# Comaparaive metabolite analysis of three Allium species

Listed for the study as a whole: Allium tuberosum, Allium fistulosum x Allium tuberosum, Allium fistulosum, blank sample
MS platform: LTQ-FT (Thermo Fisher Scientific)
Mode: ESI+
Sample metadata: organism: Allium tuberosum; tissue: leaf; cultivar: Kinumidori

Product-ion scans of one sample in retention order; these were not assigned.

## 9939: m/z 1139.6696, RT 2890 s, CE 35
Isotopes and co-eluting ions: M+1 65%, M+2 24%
Product m/z	1081.5781	1121.5897	1082.5750	1010.6385	1122.6740	1053.5720	1111.5894
RelativeIntensity	100	36	9	4	3	3	2

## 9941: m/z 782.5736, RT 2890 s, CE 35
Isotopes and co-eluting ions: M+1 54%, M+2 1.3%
Product m/z	502.3989	520.3451	707.7404	599.4845	562.4153	297.7272	287.1983	575.6773	672.3483	763.5997	385.1373	764.4770	546.4842	522.4555	493.2406
RelativeIntensity	100	39	27	26	18	12	11	8	6	5	4	4	3	2	2

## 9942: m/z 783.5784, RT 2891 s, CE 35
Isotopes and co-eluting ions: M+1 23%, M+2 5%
Product m/z	502.3734	520.4193	599.5438	759.5858	503.5217	343.6850	443.2045	445.4409	406.0883	521.4067	671.4009	267.1279
RelativeIntensity	100	66	15	12	10	6	6	5	4	3	3	2

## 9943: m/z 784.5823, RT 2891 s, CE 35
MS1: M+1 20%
Product m/z	643.4544	521.4010	625.7276	502.4820	522.4709	503.4036	766.5378	589.7507	319.3232	725.5965	387.3818	520.1992	504.4255	609.4194	762.9041	752.1339	738.5583	765.9099	699.8099	631.8904	488.5662	469.0830
RelativeIntensity	100	36	34	26	23	23	18	17	16	16	15	14	14	12	11	10	10	8	8	5	5	5

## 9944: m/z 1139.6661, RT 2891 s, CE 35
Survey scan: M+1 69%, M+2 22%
Product m/z	1081.6235	1121.6200	1082.6837	1010.5896	1122.6902	1053.5575
RelativeIntensity	100	40	10	5	4	3

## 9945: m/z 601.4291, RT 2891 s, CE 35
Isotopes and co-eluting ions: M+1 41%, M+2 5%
Product m/z	583.3663	509.4155	221.0846	491.4157	393.4390	565.3575	508.6645	421.3604	301.2963	209.1280	300.2721	207.2648	287.1456	285.2417	299.1027	435.4113	286.3290	375.4219	442.5110	527.3501	377.2968	223.2159
RelativeIntensity	100	36	29	27	13	12	9	6	6	5	5	5	5	5	4	4	4	4	4	4	4	4

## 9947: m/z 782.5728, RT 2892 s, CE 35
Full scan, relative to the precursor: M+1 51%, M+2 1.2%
Product m/z	502.2842	520.3806	736.1395	507.3013	598.5451	500.9458	765.7712	729.8211	503.2121	404.7529	553.6824	336.9131
RelativeIntensity	100	91	21	13	9	7	6	4	4	3	3	3

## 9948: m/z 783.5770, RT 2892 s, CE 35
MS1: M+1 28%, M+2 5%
Product m/z	502.3353	520.2864	503.4918	521.0294	737.3237	763.5230	714.9164	600.5720	556.2049	721.1475	599.6400	685.2859	752.1178	489.0165	446.1201
RelativeIntensity	100	72	15	14	11	8	8	7	7	6	5	4	3	3	3

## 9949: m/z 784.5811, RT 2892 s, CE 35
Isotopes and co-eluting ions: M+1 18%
Product m/z	643.4353	521.4828	503.4169	612.0477	606.9277	611.3029	504.4566	502.4240	233.1945	766.6496	477.2589	522.4692	618.4277	351.0439	576.5192	655.2332	551.1769	302.0540	555.9821	748.4337	686.7597	226.7795
RelativeIntensity	100	38	29	17	12	11	9	9	7	7	6	6	6	5	4	4	4	3	3	3	3	3

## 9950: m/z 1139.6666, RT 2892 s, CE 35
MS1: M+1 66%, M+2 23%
Product m/z	1081.6045	1121.6238	1082.6232	1053.5901	1010.6536	1122.7317	1111.7063
RelativeIntensity	100	37	9	3	3	3	2

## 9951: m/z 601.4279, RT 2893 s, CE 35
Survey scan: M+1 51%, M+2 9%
Product m/z	583.3600	509.3909	491.4287	221.2363	393.4561	582.6735	565.3614	301.3084	375.3095	508.5632	209.1633	203.1721	287.1784	299.2764	392.7703	377.1686	207.1567	421.3684	442.3503	237.2557	300.2889	367.1314
RelativeIntensity	100	50	38	38	20	19	18	9	9	9	8	8	8	7	7	7	7	6	6	6	5	5

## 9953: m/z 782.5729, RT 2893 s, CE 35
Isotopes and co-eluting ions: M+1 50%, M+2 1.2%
Product m/z	520.2254	502.4129	708.6130	559.9722	722.5722	694.4354	572.9928	746.1425	510.3139	599.1832	385.2753	285.2148	435.1304
RelativeIntensity	100	86	21	20	19	15	14	14	10	9	9	5	5

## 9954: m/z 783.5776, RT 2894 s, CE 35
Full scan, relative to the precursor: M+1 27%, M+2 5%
Product m/z	502.3026	520.3456	503.4487	521.4119	599.7094	445.8898	600.3248	765.2618	340.3488	690.5804	385.3766	333.1343	669.4890	716.1393	738.8843
RelativeIntensity	100	54	38	21	21	13	8	7	6	5	5	5	4	3	3

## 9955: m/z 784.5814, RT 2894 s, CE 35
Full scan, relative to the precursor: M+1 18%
Product m/z	643.3232	521.3562	503.4595	766.6115	488.8243	502.4286	568.3182	277.3205	531.5771	741.3985	520.3288	412.8997	387.4429	599.6355	768.1177	728.8499	561.4050	566.6003	306.1891	273.2863	472.4557	504.5876
RelativeIntensity	100	46	38	19	17	16	13	13	12	12	10	9	9	8	8	8	7	7	6	6	5	4

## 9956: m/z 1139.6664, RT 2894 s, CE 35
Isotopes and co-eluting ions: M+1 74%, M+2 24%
Product m/z	1081.5730	1121.5876	1082.7284	1010.5565	1053.5508	1111.6320	1122.6278
RelativeIntensity	100	39	6	5	4	3	3

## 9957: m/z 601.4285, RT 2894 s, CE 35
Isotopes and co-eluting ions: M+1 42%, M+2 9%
Product m/z	583.4401	509.4462	221.2368	491.3951	565.4713	393.4191	582.5945	301.2585	508.4739	207.2122	203.1684	287.1941	425.3565	300.2750	209.2043	286.2407	375.2781	377.3809	442.3864	247.2115	391.4639	275.2368
RelativeIntensity	100	36	30	27	15	14	14	9	6	6	6	6	5	5	5	5	5	5	4	4	3	3

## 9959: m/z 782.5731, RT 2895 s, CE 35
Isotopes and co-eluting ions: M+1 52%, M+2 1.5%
Product m/z	502.4402	520.3711	599.0837	485.3939	541.1424	641.8878	764.3568	691.6829	599.7861	722.4484	503.0668	500.3470	289.1343	263.0056	765.0181	750.6588
RelativeIntensity	100	85	19	17	16	15	13	12	10	9	8	8	6	6	3	3

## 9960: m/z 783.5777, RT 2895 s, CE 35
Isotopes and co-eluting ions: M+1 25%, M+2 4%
Product m/z	502.3791	520.2409	503.5162	521.4286	599.3254	750.8499	767.3901	751.6005	278.0468	723.4957	319.3917	443.4258
RelativeIntensity	100	69	33	28	13	12	11	10	10	7	5	3

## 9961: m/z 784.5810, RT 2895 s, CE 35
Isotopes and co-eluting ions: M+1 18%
Product m/z	643.5940	766.5743	503.8008	521.0377	549.0764	765.8062	590.3212	522.4430	686.4531	767.3215	741.4682	748.7441	601.0585	245.1713	331.0205	521.6691	743.3743	666.5208	723.2558	530.5483	504.4984	514.5501
RelativeIntensity	100	49	28	26	18	14	12	11	11	9	9	9	6	6	6	5	5	5	5	5	5	4

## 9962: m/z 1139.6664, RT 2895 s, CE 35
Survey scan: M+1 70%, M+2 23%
Product m/z	1081.6167	1121.6281	1082.6163	1010.5110	1122.7451	1053.6572	1111.6632
RelativeIntensity	100	41	9	4	4	3	3

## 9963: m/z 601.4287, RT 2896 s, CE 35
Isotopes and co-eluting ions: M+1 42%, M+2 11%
Product m/z	583.3380	509.3954	221.1076	491.2906	393.3567	565.3193	582.5563	301.3295	222.1682	287.1758	235.2713	375.2886	508.5767	300.3042	421.4634	442.3188	237.2397	181.0506	367.3220	425.3997	246.9001	209.0989
RelativeIntensity	100	43	34	26	15	14	13	9	6	6	5	5	5	5	5	5	5	4	4	4	4	4

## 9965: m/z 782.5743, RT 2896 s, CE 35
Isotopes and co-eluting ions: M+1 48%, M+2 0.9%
Product m/z	502.3932	520.4277	599.5037	669.3415	340.0835	693.5237	249.0810	623.1154	504.5552	764.4171	723.2927
RelativeIntensity	100	69	31	22	17	15	14	12	7	5	4

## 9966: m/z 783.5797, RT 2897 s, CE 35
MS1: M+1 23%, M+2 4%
Product m/z	502.2760	520.2166	503.3770	521.2820	664.1010	499.4021	765.4519	539.2534	709.3352	556.9459	245.1531	550.5759	355.2661	601.2712	642.6595	380.2566	599.3596	600.3223	473.5138	545.1933
RelativeIntensity	100	68	15	11	10	8	8	7	6	6	6	5	5	4	4	3	3	3	2	2

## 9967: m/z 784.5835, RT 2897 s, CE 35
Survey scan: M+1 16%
Product m/z	502.1879	643.5028	503.4158	521.3224	247.1791	524.5714	741.6218	670.6755	319.3737	601.8068	625.2237	718.2159	738.0413	504.7341	354.2690	561.2732	581.2336	387.4583	522.3609	739.9452	600.7346	361.2453
RelativeIntensity	100	94	77	61	29	24	24	19	19	19	18	14	14	12	11	10	8	7	7	6	6	5

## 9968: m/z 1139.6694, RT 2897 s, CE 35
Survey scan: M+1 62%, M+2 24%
Product m/z	1081.5624	1121.6046	1082.6653	1010.5787	1122.6201	1111.6494	1053.6399
RelativeIntensity	100	40	8	4	3	3	3

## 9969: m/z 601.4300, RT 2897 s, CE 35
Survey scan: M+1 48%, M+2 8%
Product m/z	583.4095	509.3439	221.1356	491.3595	582.7000	565.3878	393.3649	301.2062	300.2959	247.2257	375.2513	508.4315	209.2406	299.2944	425.4539	207.1346	222.1240	203.1728	377.2610	453.4594	237.2974	399.1142
RelativeIntensity	100	41	29	25	14	12	11	7	6	6	6	6	5	5	5	4	4	4	4	4	4	4

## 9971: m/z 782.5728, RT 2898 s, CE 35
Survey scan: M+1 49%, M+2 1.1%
Product m/z	502.4230	520.4116	599.3935	578.5685	760.1320	773.9768	648.5876	443.0577	634.4796	597.4169	764.5320	718.4879
RelativeIntensity	100	77	22	21	18	17	13	12	10	6	4	4

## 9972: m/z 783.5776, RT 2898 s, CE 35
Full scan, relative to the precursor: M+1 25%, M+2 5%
Product m/z	502.3901	520.4278	503.3119	245.2658	599.3381	764.8057	642.4236	629.7184	521.2355	765.4569
RelativeIntensity	100	60	18	8	8	5	4	4	3	2

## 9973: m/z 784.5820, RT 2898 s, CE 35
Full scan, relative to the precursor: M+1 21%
Product m/z	643.5167	504.5273	503.3658	502.4905	766.5048	522.2042	521.3056	725.5373	489.3117	653.9847	365.1362	433.1876	389.2836	339.0616	671.0865	426.3738	727.2008	573.3107	520.3878	672.3684	601.6203	559.2445
RelativeIntensity	100	39	35	31	29	27	15	14	12	8	7	6	6	6	5	5	5	5	5	4	4	4

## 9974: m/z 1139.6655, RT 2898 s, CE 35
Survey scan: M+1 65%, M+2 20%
Product m/z	1081.5913	1121.5652	1082.5546	1010.6133	1122.5867	1111.5100	1053.5459
RelativeIntensity	100	41	9	5	4	3	3

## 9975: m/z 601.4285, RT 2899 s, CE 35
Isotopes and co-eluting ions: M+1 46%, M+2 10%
Product m/z	583.3047	509.3753	221.1967	491.3444	393.3649	301.3434	565.2984	508.5988	287.2698	421.2978	285.1788	300.2971	375.3145	223.1757	425.3956	359.2729	207.2300	209.2066	222.2015	391.4120	443.3831	527.4631
RelativeIntensity	100	35	33	26	13	10	9	9	7	6	5	5	5	5	5	4	4	4	4	4	4	4

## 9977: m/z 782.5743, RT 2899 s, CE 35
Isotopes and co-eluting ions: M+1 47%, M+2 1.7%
Product m/z	502.2724	520.2800	722.3162	735.7112	619.7111	327.1731	300.9796	575.5172	763.3998	573.0750	710.6835	613.8553	723.5471	698.2335	351.2116	507.4781
RelativeIntensity	100	72	13	11	11	10	10	9	7	6	4	4	4	4	4	3

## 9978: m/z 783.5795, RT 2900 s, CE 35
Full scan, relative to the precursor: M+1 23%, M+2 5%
Product m/z	502.2557	520.2652	503.1934	599.5861	644.5071	446.0718	670.0979	521.3588	411.1932	764.1563	658.7443	726.6099	468.9875	641.2650	685.3858	671.1249
RelativeIntensity	100	96	41	15	15	11	11	9	7	6	5	5	3	2	2	2

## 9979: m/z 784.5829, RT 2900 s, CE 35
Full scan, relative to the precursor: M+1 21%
Product m/z	643.3187	503.4531	522.1128	502.4534	520.2885	387.4630	521.1994	648.7111	671.3288	763.2387	488.5125	504.2574	738.2892	766.0303	524.2721	767.4999	644.1368	696.3534	702.2199	590.5408	500.2321	269.3239
RelativeIntensity	100	46	39	35	23	22	19	19	17	16	16	13	12	11	11	11	11	10	9	9	8	8

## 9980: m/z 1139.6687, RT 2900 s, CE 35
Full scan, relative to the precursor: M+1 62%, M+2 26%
Product m/z	1081.6045	1121.6384	1082.6968	1010.5532	1122.6360	1053.5928	1111.6873
RelativeIntensity	100	38	9	4	4	3	3

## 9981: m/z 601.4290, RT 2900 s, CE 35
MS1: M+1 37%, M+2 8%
Product m/z	583.4339	221.0722	509.4893	491.5321	582.7453	393.4018	565.4244	300.2357	301.2951	209.1909	453.4500	375.3636	247.1860	203.1903	490.8150	421.3565	287.3312	207.1555	285.2250	564.7130	435.3401	286.1744
RelativeIntensity	100	43	43	28	24	14	12	11	9	8	7	6	6	6	6	5	5	5	5	4	4	4

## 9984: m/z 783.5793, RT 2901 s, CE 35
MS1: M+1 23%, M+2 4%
Product m/z	520.3750	502.3679	503.4810	599.5303	521.2684	641.2932	600.9404	487.3440	702.4623	643.1420	544.1049	445.9760	585.4946
RelativeIntensity	100	98	31	14	11	10	9	7	6	5	5	4	3

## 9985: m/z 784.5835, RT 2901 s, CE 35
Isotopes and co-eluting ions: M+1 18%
Product m/z	643.3602	502.1854	741.5746	766.5425	387.2068	521.3422	615.8484	504.3995	625.5545	442.7875	433.3517	528.3651	600.6105	438.2693	462.4194	737.9534	771.6577	703.1733	757.7752	744.9376	445.8230	522.4604
RelativeIntensity	100	91	73	63	61	57	47	45	43	35	32	32	29	28	20	20	18	17	15	14	12	11

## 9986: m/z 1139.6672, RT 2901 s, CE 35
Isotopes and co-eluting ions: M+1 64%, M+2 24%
Product m/z	1081.6248	1121.6052	1082.6069	1010.4912	1122.6881	1053.6726	1111.4972
RelativeIntensity	100	40	11	4	4	3	2

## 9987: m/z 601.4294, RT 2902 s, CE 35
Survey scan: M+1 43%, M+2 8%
Product m/z	583.4034	509.3384	221.0874	491.4504	582.6418	565.3569	393.4028	508.3394	209.0657	247.2454	300.3339	377.1921	301.3445	375.1973	287.1977	183.1888	435.2497	385.2899	286.1918	453.2533	219.1550	421.3507
RelativeIntensity	100	43	30	20	16	15	14	9	8	7	7	7	6	6	5	5	4	4	4	4	4	4

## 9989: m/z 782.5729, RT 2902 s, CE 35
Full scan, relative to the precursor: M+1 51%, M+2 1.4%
Product m/z	502.4671	520.2150	599.4153	641.6082	254.9708	755.5104	699.8055	558.9444	708.7900	452.2654	597.3603	764.8007	253.2060
RelativeIntensity	100	56	36	27	18	15	14	8	8	7	4	3	3

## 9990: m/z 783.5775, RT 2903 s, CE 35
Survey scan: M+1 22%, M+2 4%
Product m/z	502.3171	520.3458	521.5650	642.3409	503.2466	766.6667	652.3666	733.4512	555.5831	488.6951	765.0291	439.2099	643.5502
RelativeIntensity	100	40	20	11	9	6	5	4	4	3	2	2	2

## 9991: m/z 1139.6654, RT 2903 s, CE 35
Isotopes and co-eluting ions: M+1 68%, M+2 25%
Product m/z	1081.6116	1121.6190	1082.6599	1122.6260	1010.6442	1053.5120	1111.6272
RelativeIntensity	100	40	10	4	4	3	2

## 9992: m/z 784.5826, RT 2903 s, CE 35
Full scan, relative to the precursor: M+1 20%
Product m/z	643.4367	503.3497	504.4052	521.4459	522.3008	766.4276	387.0720	625.4357	601.3096	687.2187	683.4518	741.2295	645.4989	671.3171	502.3284	363.3937	445.2200	628.2670	553.2213	361.0347	667.7623	545.3457
RelativeIntensity	100	48	45	32	27	26	23	22	21	19	19	17	17	13	12	12	12	12	10	9	9	8

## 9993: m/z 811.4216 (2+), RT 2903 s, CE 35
Product m/z	736.6003	680.0622	737.4891	1164.5447	788.0955	666.0328	723.0690	1165.6355	680.9839	1065.4814	793.6265	722.4153	1221.5859	1222.6106	788.9345	1066.5398	802.1144	727.7525	728.5331	308.2168	994.4078	801.3704
RelativeIntensity	100	51	19	19	16	13	9	9	9	8	8	7	6	6	5	5	5	4	4	3	3	3

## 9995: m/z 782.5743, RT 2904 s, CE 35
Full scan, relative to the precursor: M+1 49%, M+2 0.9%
Product m/z	502.4166	520.3451	553.5203	641.4769	723.7952
RelativeIntensity	100	16	13	7	2

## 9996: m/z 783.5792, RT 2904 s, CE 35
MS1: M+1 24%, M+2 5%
Product m/z	502.4327	520.2538	521.2768	616.2575	654.6432	613.5670	503.5175	599.5433	430.1423
RelativeIntensity	100	69	47	42	16	13	11	10	6

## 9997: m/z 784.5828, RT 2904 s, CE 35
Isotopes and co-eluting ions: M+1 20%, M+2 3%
Product m/z	643.4641	503.4210	387.2242	766.3929	768.4922	390.4228	502.3334	319.3870	640.5065	519.4760	539.4457	748.1016	683.9886	560.9975	740.2078	625.5416	500.5823	308.2116	467.2037	494.1870	579.8478	315.3121
RelativeIntensity	100	34	27	14	14	14	14	13	11	10	10	8	7	7	6	5	5	4	4	4	3	3

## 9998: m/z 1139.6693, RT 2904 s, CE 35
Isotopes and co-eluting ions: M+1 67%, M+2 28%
Product m/z	1081.5862	1121.5884	1082.6206	1010.4886	1122.7385	1053.5294	1111.6393
RelativeIntensity	100	38	7	4	3	2	2

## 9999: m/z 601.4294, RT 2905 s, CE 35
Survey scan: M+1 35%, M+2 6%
Product m/z	583.3002	509.3768	221.1248	491.4674	393.3304	565.3295	508.7548	301.1228	209.2181	375.3312	287.2321	247.1253	300.2343	203.1489	207.1294	357.1358	313.2270	391.1445	435.4183	299.2409	392.3774	421.3619
RelativeIntensity	100	35	29	22	15	14	13	8	6	6	6	6	6	5	5	5	4	4	4	4	4	4

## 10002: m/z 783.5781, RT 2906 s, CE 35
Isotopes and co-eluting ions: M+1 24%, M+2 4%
Product m/z	502.3026	520.4114	521.4326	553.3768	499.3146	433.9435	599.3135	504.3731	723.3301	447.1592	765.2072
RelativeIntensity	100	86	16	15	10	10	9	8	7	6	6

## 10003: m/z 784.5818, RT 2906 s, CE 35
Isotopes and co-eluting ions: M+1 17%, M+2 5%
Product m/z	643.6042	387.4517	504.4143	522.3984	601.6252	618.7123	726.4929	697.9860	500.1730	575.3495	521.5549	725.7766	338.0539	430.5060	503.4122	426.3226	743.2156	591.2803	731.0547	278.1068	724.5923	752.3167
RelativeIntensity	100	72	52	49	42	35	33	22	21	20	18	18	17	16	15	14	13	12	11	11	10	10

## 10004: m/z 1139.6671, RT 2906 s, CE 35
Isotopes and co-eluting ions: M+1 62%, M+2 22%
Product m/z	1081.5934	1121.5903	1082.7041	1010.6219	1053.6616	1122.5804	1111.6501
RelativeIntensity	100	41	7	4	4	4	3

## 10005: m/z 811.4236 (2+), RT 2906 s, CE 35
Product m/z	736.5992	679.8390	680.5660	1164.5244	737.5444	788.5136	722.6777	666.0771	1165.5223	787.7956	1065.5146	793.1354	801.6921	1221.6239	994.5270	1066.4280	727.7824	1166.5635	793.9390	728.5644	1222.6443	666.9840
RelativeIntensity	100	27	26	16	15	12	11	11	9	9	8	7	7	6	4	4	3	3	3	3	3	3

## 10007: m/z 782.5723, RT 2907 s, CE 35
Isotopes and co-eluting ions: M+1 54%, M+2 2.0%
Product m/z	502.3044	520.3400	722.5225	753.5531	733.2599	721.7204	599.1473	319.3966	641.1972	443.2899	619.4596	660.6429
RelativeIntensity	100	63	26	17	15	12	11	10	8	6	3	3

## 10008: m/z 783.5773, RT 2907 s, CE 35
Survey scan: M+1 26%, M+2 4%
Product m/z	502.4197	520.2518	521.4753	503.2560	685.2350	444.2834	761.1342	587.3306	497.1946	641.2798	750.1833	478.2864
RelativeIntensity	100	47	14	14	8	5	5	4	3	3	3	2

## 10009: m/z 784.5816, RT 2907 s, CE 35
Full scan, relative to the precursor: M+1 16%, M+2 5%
Product m/z	643.4380	503.3850	671.0212	616.4500	504.6573	642.2275	768.4416	522.2427	738.0803	327.3442	757.4731	729.4866	386.9911	728.2143	741.6618	657.2392	520.5531	502.3688	441.9891	767.5430	359.1176	590.5355
RelativeIntensity	100	38	25	24	23	23	21	18	15	13	12	10	10	9	8	8	7	6	5	5	4	4

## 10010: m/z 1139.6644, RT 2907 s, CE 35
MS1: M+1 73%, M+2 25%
Product m/z	1081.5316	1121.6238	1082.5898	1010.5959	1122.6200	1053.6255	1111.5322
RelativeIntensity	100	38	9	5	4	3	2

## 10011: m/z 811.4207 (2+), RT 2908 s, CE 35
Product m/z	736.5929	680.0567	737.5657	1164.5887	666.1123	788.5892	1165.5685	681.0204	787.8643	722.4213	793.1588	723.0922	1065.5176	801.7414	1221.5525	1222.6146	794.0774	727.6586	1066.5599	994.4607	1166.6127	456.2573
RelativeIntensity	100	51	17	16	11	11	9	9	9	9	8	8	8	7	7	5	5	4	4	3	3	3

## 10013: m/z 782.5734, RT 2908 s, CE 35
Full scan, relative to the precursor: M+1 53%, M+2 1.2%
Product m/z	502.3312	520.4485	599.5792	503.0725	699.9111	518.4193	698.1562	596.6420	641.6729	765.2007	443.1483	714.6082	504.1686	756.5243	684.8336
RelativeIntensity	100	91	28	18	17	15	11	8	8	8	7	6	5	3	3

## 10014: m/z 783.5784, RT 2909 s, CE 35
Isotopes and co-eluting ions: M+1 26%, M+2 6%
Product m/z	502.3407	503.3204	520.4733	708.3969	561.1232	572.3250	521.3248	608.5187	505.1755	501.3796	671.4504
RelativeIntensity	100	37	28	10	8	5	4	4	4	4	2

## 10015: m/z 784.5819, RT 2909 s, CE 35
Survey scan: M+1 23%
Product m/z	643.4384	503.4964	387.2914	766.6848	521.7161	502.6742	520.7518	349.3727	522.5831	741.2598	604.3626	504.4355	567.3563	602.1099	587.4459	738.1653	649.3488	339.9368	303.0967	500.4158	556.0352	733.7448
RelativeIntensity	100	56	54	53	38	32	32	30	27	23	21	15	15	14	14	12	12	10	10	10	9	8

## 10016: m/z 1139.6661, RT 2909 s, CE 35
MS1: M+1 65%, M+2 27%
Product m/z	1081.5680	1121.6155	1082.6793	1010.5787	1122.6307	1053.5618	1111.5796
RelativeIntensity	100	39	11	4	4	3	2
